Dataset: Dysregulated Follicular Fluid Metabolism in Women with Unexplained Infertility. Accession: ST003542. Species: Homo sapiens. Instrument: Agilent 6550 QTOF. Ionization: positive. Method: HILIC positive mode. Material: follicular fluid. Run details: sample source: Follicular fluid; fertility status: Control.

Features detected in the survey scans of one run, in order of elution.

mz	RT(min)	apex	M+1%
802.4037	20.83	1.2e3	-
607.3853	20.83	1.2e3	-
786.5941	20.94	2.5e3	54
108.0433	20.94	1.5e3	-
273.1628	20.94	1.5e3	-
794.4161	20.94	1.3e3	-
774.5934	21.00	2.0e3	-
772.5796	21.00	1.7e3	-
155.1164	21.00	1.5e3	-
659.5079	21.10	1.2e3	-
135.0894	21.10	1.1e3	-
307.1289	21.16	1.5e3	-
356.2823	21.16	1.4e3	-
800.4069	21.26	2.1e3	-
611.6209	21.26	1.8e3	-
120.0800	21.26	1.3e3	-
198.1240	21.26	1.1e3	-
638.6465	21.32	3.3e3	-
798.4097	21.32	2.4e3	-
277.1074	21.32	1.5e3	-
284.3282	21.32	1.5e3	-
411.1077	21.32	1.3e3	-
439.3774	21.32	1.1e3	-
557.4396	21.32	1.1e3	-
506.6216	21.32	1.1e3	-
157.0949	21.32	1.0e3	-
667.6479	21.41	1.7e3	-
115.0909	21.41	1.3e3	-
258.2766	21.41	1.1e3	-
335.1788	21.41	1.1e3	-
469.3875	21.41	1.1e3	-
796.4127	21.48	2.4e3	-
463.2976	21.48	1.2e3	-
419.2716	21.48	1.1e3	-
737.5388	21.59	1.7e3	-
426.9039	21.59	1.4e3	-
412.2094	21.59	1.3e3	-
624.6234	21.59	1.3e3	-
749.5104	21.59	1.2e3	-
202.1143	21.59	1.2e3	-
